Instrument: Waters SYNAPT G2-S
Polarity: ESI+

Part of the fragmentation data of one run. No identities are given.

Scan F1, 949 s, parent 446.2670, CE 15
strong (>30%): 222.150 387.193 388.179
medium (5-30%): 109.040 136.113 137.072 137.097 165.091 223.150 249.159 388.199 389.181 446.261 446.270
weak (<5%): 97.102 164.108 250.164 267.169

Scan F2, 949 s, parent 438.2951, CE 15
strong (>30%): 351.230 379.223 438.294
medium (5-30%): 112.072 178.124 179.109 179.128 196.135 206.114 222.149 224.126 236.130 245.183 260.182 263.173 264.177 304.089 309.177 310.183 361.210 369.281 371.663 378.234 379.214 382.206 383.244 405.245 425.349

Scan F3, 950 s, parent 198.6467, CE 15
strong (>30%): 50.921 54.055 68.911 100.947 107.083 127.945 131.957 138.056 139.910 163.120 189.058
medium (5-30%): 63.008 80.956 91.926 114.101 119.026 125.038 136.862 140.996 142.108 152.860 164.952 166.199 168.902 169.198 186.236 191.783 196.016

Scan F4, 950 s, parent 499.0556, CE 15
strong (>30%): 165.092 167.096 180.105 275.193 311.262 440.218 441.195 441.207 443.231 444.209 453.253 461.173
medium (5-30%): 111.072 120.082 125.069 137.069 193.981 231.112 272.928 273.885 284.133 330.835 361.786 440.231 449.853 458.129 481.233 484.952

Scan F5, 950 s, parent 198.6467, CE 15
strong (>30%): 83.983 91.054 100.959 107.085 149.097 150.095 155.080 169.108 190.059

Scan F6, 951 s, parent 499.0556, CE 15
strong (>30%): 99.069 388.175 440.221 441.205 444.206 471.776 496.585
medium (5-30%): 112.075 164.111 191.116 202.162 203.147 226.058 230.152 250.145 277.190 277.197 306.170 306.176 364.200 399.193 408.291 440.942 441.185 442.206 443.218 465.168 472.229

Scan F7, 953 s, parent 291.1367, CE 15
strong (>30%): 78.985 105.070 106.049 148.008 148.075 150.091 159.108 164.074 181.085 189.051 189.060 190.057 191.108 193.105 206.122 207.241 210.114 216.070 234.109 234.895 261.152 262.202 276.163 291.137
medium (5-30%): 84.083 166.127 254.088 283.970

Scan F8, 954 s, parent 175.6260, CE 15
strong (>30%): 70.985 85.032 99.108 109.863 147.822 150.090 159.055 164.804

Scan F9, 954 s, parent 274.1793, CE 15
strong (>30%): 166.065 194.087 195.089 215.108 219.155 235.958 241.068 252.121
medium (5-30%): 91.056 93.068 112.077 119.101 124.044 127.126 133.097 150.090 154.122 167.093 168.140 173.092 192.096 224.124 228.054 233.170 235.146 236.128 244.163 263.180

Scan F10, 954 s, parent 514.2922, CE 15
strong (>30%): 455.219 514.289 514.297
medium (5-30%): 78.984 108.082 121.063 139.086 161.133 173.126 186.129 192.115 193.095 204.138 206.132 288.210 317.183 335.192 402.446 428.226 454.238 455.243 455.849 456.214 456.224 456.239 457.217 482.475 494.270

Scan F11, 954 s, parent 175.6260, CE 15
strong (>30%): 52.632 112.075 121.030

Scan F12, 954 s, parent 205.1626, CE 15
strong (>30%): 117.071 133.099 135.108 143.119 166.085 178.084
medium (5-30%): 77.038 93.074 108.080 110.096 121.062 121.065 136.075 137.061 143.114 154.121 164.071 164.867 168.101 177.923 178.121 179.095 182.778 195.084
weak (<5%): 178.116

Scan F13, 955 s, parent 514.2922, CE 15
strong (>30%): 288.207 455.225 456.222 514.290 514.298
medium (5-30%): 123.120 146.100 148.113 159.122 171.110 174.093 177.067 180.104 221.163 236.143 261.193 289.716 307.197 317.193 318.190 350.210 427.226 454.230 455.209 455.247 456.240 458.223 472.225

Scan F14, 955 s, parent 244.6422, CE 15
strong (>30%): 74.097 99.903 118.073 123.082 182.955 192.979 194.953 207.032 207.055 224.094 242.073
medium (5-30%): 115.035 120.080 133.014 160.954 175.842 236.148

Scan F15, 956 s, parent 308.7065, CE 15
strong (>30%): 124.076 126.091 131.070 134.993 185.078 193.133 206.118 208.138 210.156 224.124 249.161 250.167 250.256 251.134 251.145 303.172
medium (5-30%): 83.073 112.076 121.066 135.092 137.071 152.107 166.088 175.108 236.166 249.154 267.167 279.173

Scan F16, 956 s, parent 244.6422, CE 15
strong (>30%): 126.093 134.015 182.942 187.045 191.003 207.033 225.041
medium (5-30%): 192.085 227.026

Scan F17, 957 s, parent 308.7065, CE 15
strong (>30%): 125.071 159.113 187.115 249.159 279.171 282.172
medium (5-30%): 69.072 95.072 123.059 137.073 147.014 149.063 164.106 168.105 178.123 182.120 189.141 196.134 203.096 205.097 222.149 250.145 251.138 252.123 264.233 274.187 286.355 303.167

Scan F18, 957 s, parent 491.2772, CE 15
strong (>30%): 432.204
medium (5-30%): 105.069 123.061 153.115 162.129 163.115 204.884 231.160 266.994 273.058 276.161 294.169 295.173 312.176 384.877 414.191 433.203 433.212 434.202 443.235 481.976 491.275
weak (<5%): 107.087 121.103 145.101 266.175 311.123 434.220

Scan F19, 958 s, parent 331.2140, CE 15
strong (>30%): 112.077 159.122 164.111 192.982 203.123 213.128 222.147 245.271 264.159 272.144
medium (5-30%): 57.058 95.048 105.069 113.061 125.110 135.080 184.110 189.124 202.110 202.123 207.033 284.164 291.134 302.178 302.201 312.686 321.184 324.178

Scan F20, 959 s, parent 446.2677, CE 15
strong (>30%): 222.148 387.194 388.178
medium (5-30%): 80.016 121.101 137.071 137.097 165.092 221.163 223.148 270.081 344.987 388.197 389.180 389.198 390.177 446.266
weak (<5%): 82.066 109.041 117.140 147.082 166.095 223.157 249.164 250.163 291.167 390.186 414.413

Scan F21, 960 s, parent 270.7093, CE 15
strong (>30%): 194.081 241.174 252.125
medium (5-30%): 98.119 111.004 117.922 121.064 132.059 133.101 138.054 152.070 152.959 155.080 163.128 164.143 172.074 178.881 193.778 206.116 206.132 215.102 217.019 220.172 251.140 252.076 255.787 263.141 268.941

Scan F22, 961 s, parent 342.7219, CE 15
strong (>30%): 156.829 240.235 259.875 313.181 340.797
medium (5-30%): 62.920 70.986 78.951 79.019 84.045 108.997 124.917 127.834 152.106 153.008 160.111 166.083 175.987 230.963 240.228 246.109 251.097 262.161 293.864 299.854 308.097 313.683 325.837

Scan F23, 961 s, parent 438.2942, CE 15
strong (>30%): 206.117 224.127 291.171 351.229 358.248 379.214 379.222 379.771 400.033 438.300
medium (5-30%): 109.080 150.088 153.004 193.137 225.131 235.120 257.084 259.091 292.155 311.188 321.188 349.953 351.220 360.142 363.203 398.470 400.661 409.721

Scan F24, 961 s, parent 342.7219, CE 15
strong (>30%): 240.229 313.181
medium (5-30%): 84.045 93.057 97.064 107.050 107.087 118.143 119.087 121.034 143.084 154.121 167.112 183.085 213.122 217.883 219.775 225.193 226.115 235.145 241.237 245.033 247.164 255.161 261.159 284.150 284.253 313.726

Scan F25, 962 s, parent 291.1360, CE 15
strong (>30%): 125.109 291.138
medium (5-30%): 59.078 85.966 87.047 101.096 110.083 116.042 124.040 144.962 146.188 147.011 161.096 161.930 168.200 171.115 187.043 189.038 190.122 198.121 199.097 201.113 216.064 217.072 251.048 255.752 266.131 267.309

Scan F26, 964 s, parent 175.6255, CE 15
strong (>30%): 91.054 116.058 131.131 144.028 148.111 162.105 166.112

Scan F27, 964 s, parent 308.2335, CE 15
strong (>30%): 119.088 125.070 126.091 139.077 153.004 153.114 166.085 168.133 172.116 193.131 207.144 247.145 249.162 250.145 267.173
medium (5-30%): 100.115 112.075 121.065 130.143 134.994 142.082 162.092 164.109 195.116 206.154 221.128 234.114 308.230

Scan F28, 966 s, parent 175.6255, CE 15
strong (>30%): 66.994

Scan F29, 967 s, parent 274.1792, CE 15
strong (>30%): 93.072 107.087 149.062 150.094 155.093 160.027 178.091 186.111 194.085 224.110 251.139 252.119
medium (5-30%): 99.067 107.049 129.065 141.092 143.118 148.075 148.080 164.969 166.089 177.107 180.096 195.089 206.116 207.124 234.117 235.140

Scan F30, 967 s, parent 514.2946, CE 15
strong (>30%): 455.219 456.219 514.292
medium (5-30%): 112.073 127.101 152.072 161.133 162.145 167.095 178.088 191.091 192.114 203.154 204.136 217.124 249.162 263.176 289.191 317.183 317.206 367.139 427.218 428.226 454.234 457.223
weak (<5%): 174.185 270.082 289.198

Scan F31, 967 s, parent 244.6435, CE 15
strong (>30%): 61.956 121.066 164.112 164.985 191.002 206.114 207.029 207.121 212.047 225.039 226.046 230.167

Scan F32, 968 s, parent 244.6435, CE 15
strong (>30%): 96.043 132.054 178.123 189.054 191.002 207.030
medium (5-30%): 80.054 97.048 112.075 119.072 162.052 185.097 190.997 205.046 226.093

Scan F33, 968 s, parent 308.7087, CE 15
strong (>30%): 78.986 110.061 162.128 178.124 190.127 191.121 193.134 196.131 211.157 221.167 249.160 252.119 252.770 261.157 268.173
medium (5-30%): 93.059 134.992 138.090 149.062 151.074 165.079 178.967 182.118 194.122 203.258 235.147 250.160 265.154

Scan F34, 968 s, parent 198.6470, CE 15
strong (>30%): 82.062 111.559 112.062 177.524

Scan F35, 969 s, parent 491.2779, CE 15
strong (>30%): 432.203 433.207
medium (5-30%): 107.089 163.111 191.107 276.160 294.169 295.171 414.192 434.199 434.209 435.210 491.275
weak (<5%): 161.097 188.048 219.104 258.153 258.765 266.131 266.174 266.181 386.197 391.184 431.196

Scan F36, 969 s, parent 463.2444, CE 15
strong (>30%): 404.172
medium (5-30%): 69.034 96.876 118.073 120.996 128.069 156.069 180.120 180.804 195.961 198.917 227.142 261.073 266.141 267.030 280.777 283.098 284.103 320.151 405.174 405.200 405.239 406.184 407.224 407.247 438.202 463.238 463.246

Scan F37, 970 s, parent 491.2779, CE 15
strong (>30%): 432.203 491.276
medium (5-30%): 145.103 276.162 294.169 386.198 433.209
weak (<5%): 121.102 124.076 131.142 140.100 164.115 190.120 191.106 193.115 266.173 294.176 295.165 295.173 356.145 390.180 414.186 414.198 431.188 434.199

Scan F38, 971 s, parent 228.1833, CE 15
strong (>30%): 121.066 121.904 141.081 146.978 151.857 162.892 166.984 168.101 169.111 181.135 203.947
medium (5-30%): 54.952 55.020 107.104 107.846 118.081 129.071 139.054 151.154 153.872 157.085 165.824 186.881 194.118 194.230 195.101 198.205 206.118

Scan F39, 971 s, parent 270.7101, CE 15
strong (>30%): 121.065 125.084 206.117 250.165 252.122
medium (5-30%): 78.984 84.046 112.076 117.142 119.040 121.097 130.070 132.072 146.089 148.077 155.096 172.113 178.122 194.080 201.113 205.136 225.130 235.101 236.132 241.170 251.140 253.124 253.152

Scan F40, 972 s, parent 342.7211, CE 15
strong (>30%): 223.084 313.687
medium (5-30%): 63.000 107.085 134.992 140.092 148.115 162.886 174.105 184.096 188.114 209.131 216.135 238.881 240.230 244.166 244.173 246.178 257.087 269.269 284.172 302.016 313.678 323.063 323.185 325.219 331.387 337.007

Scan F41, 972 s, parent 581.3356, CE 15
strong (>30%): 522.261 581.335
medium (5-30%): 163.019 164.095 166.087 180.090 180.103 180.140 194.790 238.189 243.185 246.176 251.158 257.151 261.157 307.222 377.230 386.156 463.985 499.401 521.283 523.250 523.272 524.267 524.281 525.288 551.839 573.743

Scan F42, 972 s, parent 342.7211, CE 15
strong (>30%): 81.070 96.081 117.038 126.092 142.000 160.116 166.078 172.060 177.102 184.206 187.029 210.152 240.233 255.185 284.147 284.158 311.204 314.176 321.180 327.137
medium (5-30%): 91.025 93.070 161.028 175.096 280.229 285.686 313.686 316.186

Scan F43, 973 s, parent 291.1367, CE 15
strong (>30%): 78.986 125.108 148.013 171.113 180.102 206.121 235.119 291.137
medium (5-30%): 90.894 91.053 110.098 121.066 126.110 130.038 135.110 136.037 149.029 161.097 164.106 175.100 179.154 207.102 246.820 264.117 272.876 276.154 276.233 282.168

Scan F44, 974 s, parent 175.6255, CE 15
strong (>30%): 50.008 55.069 55.967 59.927 61.947 72.911 97.859 112.875 116.059 122.141 129.879 136.875 138.161 165.041 165.076 165.133
medium (5-30%): 72.953 91.053 99.990 161.907

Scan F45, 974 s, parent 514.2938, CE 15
strong (>30%): 455.223 514.291
medium (5-30%): 108.046 159.118 177.127 209.120 233.167 247.146 261.158 269.048 295.220 317.185 337.123 429.212 437.210 438.216 454.233 455.210 455.245 456.208 456.221 456.234 457.152 457.212 457.222 457.229
weak (<5%): 78.985 205.131

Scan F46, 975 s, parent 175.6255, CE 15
strong (>30%): 67.056 107.050 110.060 124.074 151.178 164.069 168.102

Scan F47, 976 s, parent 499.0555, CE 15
strong (>30%): 99.069 121.045 167.096 380.452 440.220 442.206 444.205 485.285
medium (5-30%): 67.027 68.050 78.042 127.051 164.983 305.186 308.114 334.084 336.930 370.950 415.203 433.321 434.234 444.198 444.217 444.348 444.909 448.506 449.663 494.719

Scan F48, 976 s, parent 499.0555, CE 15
strong (>30%): 125.107 170.083 184.090 189.057 217.134 330.850 355.162 430.441 440.222 441.205 441.217 443.225 444.207 463.741
medium (5-30%): 109.099 112.934 161.108 164.108 166.083 192.137 194.136 232.120 241.131 299.108 317.151 408.369 442.241 497.289

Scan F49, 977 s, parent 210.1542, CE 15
strong (>30%): 58.084 69.936 69.943 78.927 82.976 95.097 121.114 122.155 126.896 127.076 127.096 139.057 149.155 158.825 165.110 171.156 171.835 178.935 193.238 197.855 202.925
medium (5-30%): 66.894 77.990 134.901 145.061 169.873 172.068 210.153

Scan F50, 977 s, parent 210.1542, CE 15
strong (>30%): 126.053 143.119 152.124 168.195 172.987
medium (5-30%): 148.025 148.823 156.090 178.964 181.067

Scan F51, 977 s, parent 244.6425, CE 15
strong (>30%): 197.041 207.031
medium (5-30%): 85.944 122.093 149.063 158.092 161.101 180.075 180.102 181.141 191.000 192.977 203.988 224.132 235.144
